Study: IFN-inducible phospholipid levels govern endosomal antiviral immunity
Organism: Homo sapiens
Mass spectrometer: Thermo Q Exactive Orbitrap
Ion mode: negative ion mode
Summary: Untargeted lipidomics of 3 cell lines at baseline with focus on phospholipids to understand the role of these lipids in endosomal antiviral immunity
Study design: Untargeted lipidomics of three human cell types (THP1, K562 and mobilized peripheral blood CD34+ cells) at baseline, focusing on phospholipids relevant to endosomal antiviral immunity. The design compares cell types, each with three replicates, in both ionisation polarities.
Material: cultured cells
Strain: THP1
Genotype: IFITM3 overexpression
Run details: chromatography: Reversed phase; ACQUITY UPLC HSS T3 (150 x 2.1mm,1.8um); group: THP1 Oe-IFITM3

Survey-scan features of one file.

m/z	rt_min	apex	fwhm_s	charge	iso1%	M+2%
342.0455	0.85	2.5e4	5	-	-	-
240.9093	0.85	1.6e4	4	-	-	-
200.8590	0.87	5.0e4	6	-	-	-
217.8542	0.87	2.8e4	4	-	-	-
158.8928	0.87	1.8e4	27	-	-	-
262.8199	0.87	1.3e4	3	-	-	-
258.9016	0.87	9.6e3	5	-	-	-
289.0111	0.87	9.5e3	4	-	-	-
199.8511	0.87	9.0e3	3	-	-	-
633.1297	0.88	8.0e4	5	1	25	-
333.0298	0.88	6.8e4	6	2	30	-
422.0893	0.88	4.0e4	8	-	-	-
334.0274	0.88	3.8e4	5	-	-	-
338.0501	0.88	2.7e4	5	-	-	-
672.0617	0.88	1.8e4	5	-	-	-
649.0949	0.88	1.5e4	5	-	-	-
406.0840	0.88	1.0e4	5	-	-	-
535.0387	0.91	8.3e4	6	-	-	-
494.0491	0.91	6.0e4	5	-	-	-
403.4202	0.91	5.9e4	5	-	-	-
604.0725	0.91	4.7e4	5	-	-	-
448.0057	0.91	3.5e4	5	-	-	-
418.0312	0.91	3.4e4	5	-	-	-
399.0473	0.91	2.5e4	6	-	-	-
165.0189	0.91	2.3e4	7	-	-	-
638.0333	0.93	8.7e4	8	-	-	-
280.9503	0.93	8.5e4	5	2	57	-
290.9686	0.93	8.0e4	8	-	-	-
158.9386	0.93	6.2e4	10	-	-	-
541.9648	0.93	6.0e4	4	-	-	-
402.9214	0.93	5.1e4	5	-	-	-
261.0735	0.93	5.1e4	7	-	-	-
482.1036	0.93	4.3e4	6	-	-	-
598.9039	0.93	4.3e4	5	-	-	-
452.0838	0.93	3.6e4	5	-	-	-
539.8811	0.93	2.7e4	4	-	-	-
247.0577	0.93	2.6e4	5	-	-	-
361.9977	0.95	7.9e4	6	-	-	-
168.9808	0.95	6.1e4	8	-	-	-
629.1314	0.95	5.5e4	6	-	-	-
150.0667	0.95	5.0e4	14	-	-	-
192.0183	0.95	3.2e4	7	-	-	-
601.0121	0.97	8.9e4	6	-	-	-
240.0520	0.97	8.3e4	10	-	-	-
566.1076	0.97	7.8e4	5	-	-	-
454.1126	0.97	7.8e4	5	-	-	-
305.0459	0.97	6.1e4	5	-	-	-
401.0173	0.97	6.1e4	5	-	-	-
321.0661	0.97	6.1e4	5	-	-	-
670.0943	0.97	5.7e4	5	-	-	-
285.0740	0.99	8.4e4	10	-	-	-
156.0296	0.99	7.1e4	6	-	-	-
180.8996	0.99	7.0e4	5	-	-	-
462.0686	0.99	6.8e4	8	-	-	-
435.1205	0.99	6.3e4	10	-	-	-
348.0879	0.99	5.6e4	5	-	-	-
391.0937	0.99	4.6e4	5	-	-	-
360.9909	1.25	8.3e4	6	-	-	-
470.9057	1.25	6.5e4	4	-	-	-
274.8883	1.25	6.4e4	6	-	-	-
494.9509	1.25	6.4e4	4	-	-	-
246.9819	1.27	8.6e4	4	-	-	-
314.9700	1.27	7.7e4	4	-	-	-
352.9050	1.27	7.5e4	6	-	-	-
238.9111	1.27	6.9e4	6	-	-	-
317.9779	1.27	6.1e4	10	-	-	-
336.8889	1.27	5.1e4	6	-	-	-
232.9661	1.27	5.0e4	6	-	-	-
166.9935	1.27	4.5e4	6	-	-	-
270.9016	1.27	4.3e4	7	-	-	-
228.0648	1.27	3.7e4	13	-	-	-
168.0275	1.27	2.9e4	7	-	-	-
338.9902	1.29	7.2e4	7	-	-	-
505.9907	1.29	6.5e4	7	-	-	-
150.0668	1.29	5.2e4	21	-	-	-
176.9358	1.29	5.1e4	8	-	-	-
360.9727	1.29	3.3e4	6	-	-	-
527.9731	1.29	3.0e4	7	-	-	-
402.0125	1.29	2.6e4	6	-	-	-
264.9533	1.29	2.0e4	6	-	-	-
482.9637	1.29	1.9e4	7	-	-	-
162.8931	1.32	6.4e4	7	-	-	-
160.8924	1.32	5.2e4	7	-	-	-
159.8935	1.32	5.1e4	7	-	-	-
156.8945	1.32	4.0e4	7	-	-	-
346.0573	1.32	3.8e4	30	-	-	-
306.0780	1.32	3.7e4	16	-	-	-
164.8952	1.32	2.9e4	6	-	-	-
161.8937	1.32	2.6e4	7	-	-	-
213.9087	1.32	2.4e4	106	-	-	-
158.8928	1.32	2.4e4	10	-	-	-
151.0509	1.32	2.4e4	10	-	-	-
179.0825	1.32	1.8e4	6	-	-	-
204.9042	1.32	1.6e4	4	-	-	-
155.0822	1.32	1.5e4	15	-	-	-
194.0936	1.32	1.5e4	7	-	-	-
166.0871	1.32	1.4e4	38	-	-	-
276.9420	1.32	1.4e4	7	-	-	-
154.0869	1.32	1.3e4	85	-	-	-
206.0938	1.32	1.2e4	6	-	-	-
323.0301	1.32	1.1e4	16	-	-	-
158.0819	1.32	1.0e4	9	-	-	-
180.9309	1.32	9.3e3	12	-	-	-
250.0471	1.34	6.1e4	6	-	-	-
232.0597	1.34	6.1e4	4	-	-	-
168.0664	1.34	2.8e4	4	-	-	-
611.1476	1.34	2.3e4	25	-	-	-
214.1453	1.34	2.3e4	4	-	-	-
316.9796	1.34	2.2e4	10	-	-	-
215.1293	1.34	2.0e4	4	-	-	-
219.0072	1.34	1.6e4	6	-	-	-
166.0507	1.34	1.6e4	4	-	-	-
151.0396	1.34	1.5e4	7	-	-	-
159.1023	1.34	1.5e4	18	-	-	-
261.1359	1.34	1.3e4	6	-	-	-
150.0556	1.34	1.3e4	4	-	-	-
241.1198	1.34	1.0e4	10	-	-	-
159.9753	1.36	1.6e4	10	-	-	-
579.1750	1.38	3.0e4	4	-	-	-
228.1612	1.41	3.0e4	4	-	-	-
302.9643	1.41	1.2e4	15	-	-	-
195.1028	1.41	4.6e3	5	-	-	-
160.9352	1.45	6.8e4	7	-	-	-
159.9389	1.45	1.8e4	7	-	-	-
161.9352	1.45	1.0e4	4	-	-	-
231.0911	1.45	4.3e3	4	-	-	-
153.0553	1.45	4.3e3	11	-	-	-
334.8266	1.46	5.6e3	20	-	-	-
460.7941	1.46	4.3e3	13	-	-	-
484.8382	1.47	5.0e3	13	-	-	-
192.9115	1.47	4.6e3	10	-	-	-
172.1422	1.47	4.5e3	3	-	-	-
438.8121	1.49	5.2e3	11	-	-	-
362.9018	1.49	4.8e3	25	-	-	-
622.9305	1.49	4.5e3	14	-	-	-
340.8602	1.50	5.9e3	27	-	-	-
268.1931	1.52	4.9e3	18	-	-	-
378.8744	1.52	4.2e3	8	-	-	-
621.9318	1.52	5.4e3	27	-	-	-
402.9966	1.53	2.2e4	37	-	-	-
302.9043	1.53	5.1e3	10	-	-	-
482.8593	1.53	4.9e3	7	-	-	-
174.9468	1.54	8.3e3	36	-	-	-
400.8558	1.54	6.4e3	14	-	-	-
212.0935	1.54	6.2e3	3	-	-	-
478.8307	1.55	9.8e3	17	-	-	-
500.8124	1.55	6.9e3	14	-	-	-
176.9601	1.55	4.6e3	9	-	-	-
153.1029	1.56	2.9e4	18	-	-	-
253.1455	1.56	8.0e3	14	-	-	-
229.1816	1.56	5.1e3	11	-	-	-
231.0910	1.56	4.7e3	20	-	-	-
231.1357	1.56	4.3e3	10	-	-	-
207.1255	1.57	5.3e3	14	-	-	-
165.0861	1.57	4.9e3	22	-	-	-
209.1551	1.57	6.7e3	7	-	-	-
462.8567	1.57	5.9e3	14	-	-	-
260.9115	1.57	4.8e3	22	-	-	-
153.1028	1.59	3.2e4	2	-	-	-
374.8449	1.59	5.0e3	11	-	-	-
481.9798	1.59	4.4e3	5	-	-	-
202.0910	1.60	1.4e4	3	-	-	-
203.0941	1.60	1.1e4	13	-	-	-
222.0890	1.60	5.1e3	12	-	-	-
251.1156	1.60	5.0e3	17	-	-	-
186.0784	1.60	4.7e3	10	-	-	-
262.1572	1.60	4.6e3	5	-	-	-
234.8695	1.60	4.6e3	6	-	-	-
304.9411	1.60	4.4e3	12	-	-	-
201.0781	1.60	4.1e3	8	-	-	-
456.8489	1.61	1.1e4	23	-	-	-
214.9063	1.61	8.2e3	84	-	-	-
280.4516	1.61	4.7e3	15	-	-	-
289.1684	1.61	4.3e3	20	-	-	-
150.8891	1.63	2.2e4	39	-	-	-
152.8862	1.63	6.6e3	38	-	-	-
235.1208	1.63	6.4e3	98	-	-	-
506.9938	1.63	4.3e3	10	-	-	-
269.1771	1.63	4.3e3	11	-	-	-
255.2477	1.64	5.5e3	10	-	-	-
561.9106	1.64	5.2e3	25	-	-	-
209.1186	1.64	5.0e3	34	-	-	-
154.1063	1.64	4.6e3	10	-	-	-
377.9160	1.64	4.2e3	4	-	-	-
239.0681	1.64	4.1e3	6	-	-	-
329.1985	1.65	6.5e3	5	-	-	-
472.8223	1.66	6.8e3	6	-	-	-
225.1502	1.67	1.5e4	4	-	-	-
185.0822	1.68	9.5e3	107	-	-	-
352.8630	1.68	6.5e3	28	-	-	-
171.1137	1.68	5.7e3	15	-	-	-
275.1525	1.68	5.4e3	15	-	-	-
176.8951	1.68	4.3e3	5	-	-	-
153.1029	1.69	3.0e4	6	-	-	-
601.3262	1.69	2.5e4	2	1	36	-
218.9867	1.69	9.6e3	2	-	-	-
263.1525	1.69	5.3e3	24	-	-	-
276.9930	1.69	4.2e3	2	-	-	-
276.8854	1.69	4.1e3	8	-	-	-
201.1499	1.70	7.6e3	35	-	-	-
